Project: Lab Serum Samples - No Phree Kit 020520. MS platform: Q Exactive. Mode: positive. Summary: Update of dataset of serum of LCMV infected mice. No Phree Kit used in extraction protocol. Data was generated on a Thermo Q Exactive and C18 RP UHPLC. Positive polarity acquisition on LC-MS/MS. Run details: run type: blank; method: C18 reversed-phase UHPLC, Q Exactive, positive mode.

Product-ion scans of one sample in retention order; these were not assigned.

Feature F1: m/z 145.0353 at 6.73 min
122.0193 : 100%
121.9662 : 15%
102.9703 : 5%
97.0077 : 10%
84.9598 : 21%

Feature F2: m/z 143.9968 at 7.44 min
122.0192 : 42%
120.9809 : 7%
120.0236 : 34%
102.9702 : 21%
97.0076 : 12%
84.9598 : 100%

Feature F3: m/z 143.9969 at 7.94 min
122.0192 : 41%
120.9809 : 6%
120.0236 : 32%
102.9702 : 20%
97.0077 : 12%
84.9598 : 100%

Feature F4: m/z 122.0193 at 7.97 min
122.0192 : 100%
120.0235 : 2%
116.9663 : 2%
107.0725 : 2%
104.0088 : 1%
102.9704 : 6%
100.0244 : 3%
99.0033 : 4%
97.0076 : 27%
84.9598 : 27%
79.0543 : 1%
79.0181 : 1%
78.9972 : 5%
60.9868 : 1%
56.9652 : 1%

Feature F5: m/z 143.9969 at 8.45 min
122.0193 : 43%
120.9810 : 8%
120.0236 : 32%
102.9703 : 18%
97.0077 : 15%
84.9598 : 100%

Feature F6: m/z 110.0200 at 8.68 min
105.0038 : 4%
96.0094 : 5%
90.9476 : 7%
87.0042 : 100%
77.9990 : 8%
72.9373 : 12%
67.0546 : 5%

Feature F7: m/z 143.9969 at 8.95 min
122.0193 : 41%
120.9809 : 6%
120.0236 : 33%
102.9703 : 19%
97.0077 : 13%
84.9598 : 100%

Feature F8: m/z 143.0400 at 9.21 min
120.9808 : 6%
120.0236 : 88%
102.9703 : 17%
102.0129 : 7%
97.0077 : 22%
84.9598 : 100%
78.9971 : 6%

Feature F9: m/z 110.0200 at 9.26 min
105.0034 : 6%
96.1322 : 5%
96.0089 : 7%
90.9476 : 10%
87.0041 : 100%
72.9374 : 22%
67.0547 : 4%

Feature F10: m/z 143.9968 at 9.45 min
122.0193 : 47%
120.9808 : 7%
120.0236 : 37%
102.9703 : 18%
97.0077 : 15%
84.9598 : 100%

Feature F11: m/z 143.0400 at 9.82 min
120.0236 : 100%
102.9703 : 11%
102.0129 : 7%
97.0076 : 23%
88.0230 : 5%
84.9598 : 66%
79.0180 : 7%
78.9972 : 6%
60.9580 : 5%

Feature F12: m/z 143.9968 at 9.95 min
122.0192 : 100%
121.9662 : 17%
120.9808 : 5%
120.0236 : 50%
102.9703 : 14%
97.0076 : 24%
88.0231 : 8%
84.9598 : 73%
79.0180 : 23%
78.9973 : 5%
60.9580 : 6%

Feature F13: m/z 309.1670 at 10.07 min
309.1667 : 100%
275.8582 : 8%
263.0793 : 9%
245.0693 : 39%
227.0590 : 8%
215.1896 : 7%
105.8805 : 6%

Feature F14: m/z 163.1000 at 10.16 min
163.0980 : 100%
146.0717 : 4%
140.9720 : 17%
140.0296 : 18%
139.9819 : 31%
131.9745 : 5%
123.0402 : 4%
122.0713 : 7%
118.0346 : 32%
116.9659 : 26%
113.9637 : 27%
100.0243 : 91%
90.9476 : 4%
82.0140 : 15%
80.9451 : 5%
72.9374 : 7%

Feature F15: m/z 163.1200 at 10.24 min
163.1233 : 8%
140.9726 : 18%
139.9824 : 10%
131.9743 : 47%
123.0798 : 7%
121.9568 : 11%
118.0348 : 12%
113.9637 : 100%
105.0334 : 9%
100.0243 : 40%
90.9477 : 14%
72.9374 : 33%

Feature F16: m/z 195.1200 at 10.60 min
154.9902 : 5%
148.9770 : 9%
131.9743 : 46%
130.9664 : 5%
113.9637 : 100%
90.9477 : 6%
72.9374 : 21%

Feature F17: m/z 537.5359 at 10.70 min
390.2547 : 5%
299.3050 : 16%
283.2797 : 5%
282.2790 : 100%
281.2948 : 22%

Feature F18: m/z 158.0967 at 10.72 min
158.0966 : 100%
135.9818 : 1%
135.9704 : 2%
117.9594 : 11%
102.0913 : 21%
76.9333 : 3%
59.0496 : 1%
57.0704 : 6%

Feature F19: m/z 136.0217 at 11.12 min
136.0217 : 100%
128.9646 : 1%
127.0497 : 1%
121.9095 : 1%
111.9684 : 2%
109.0765 : 2%
94.0654 : 3%
70.9419 : 2%
67.0295 : 2%
62.0384 : 1%
54.0343 : 2%

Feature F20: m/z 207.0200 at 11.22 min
184.0014 : 11%
165.9909 : 8%
165.1133 : 10%
156.9911 : 6%
133.9746 : 33%
116.9721 : 5%
115.9641 : 100%
113.9641 : 5%

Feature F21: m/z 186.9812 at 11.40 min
154.9540 : 12%
145.9801 : 27%
122.9646 : 100%
121.9665 : 13%
116.1067 : 10%
88.0216 : 49%
51.0273 : 6%

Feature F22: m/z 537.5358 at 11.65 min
495.5393 : 7%
310.0068 : 7%
299.3053 : 13%
282.2787 : 100%
281.2941 : 25%
199.8241 : 6%
155.0833 : 5%
93.1278 : 6%

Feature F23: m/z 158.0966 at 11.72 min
158.0965 : 100%
135.9707 : 2%
129.9436 : 2%
117.9595 : 6%
109.9086 : 1%
102.0913 : 16%
57.0703 : 2%
51.9832 : 1%

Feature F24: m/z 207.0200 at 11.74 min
184.0018 : 10%
165.9909 : 6%
165.1136 : 6%
156.9908 : 7%
133.9746 : 32%
115.9641 : 100%

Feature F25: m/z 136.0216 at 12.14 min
136.0216 : 100%
111.9678 : 4%
54.0342 : 3%

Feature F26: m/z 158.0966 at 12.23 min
158.0965 : 100%
134.9855 : 2%
117.9594 : 7%
102.0914 : 16%
82.8920 : 2%
76.9331 : 2%
57.0703 : 2%

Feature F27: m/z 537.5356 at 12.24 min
344.9929 : 7%
299.3039 : 22%
282.2782 : 100%
281.2945 : 31%
210.8607 : 6%
147.8703 : 5%
50.0106 : 5%

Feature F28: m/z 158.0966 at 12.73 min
158.0966 : 100%
117.9595 : 6%
107.8883 : 1%
102.0915 : 15%
98.0720 : 2%
90.9764 : 2%
57.0704 : 2%

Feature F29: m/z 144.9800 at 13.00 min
144.9824 : 5%
121.9662 : 100%
103.9556 : 11%
62.9295 : 19%

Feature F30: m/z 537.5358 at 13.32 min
299.3056 : 16%
283.2821 : 7%
282.2787 : 100%
281.2951 : 24%
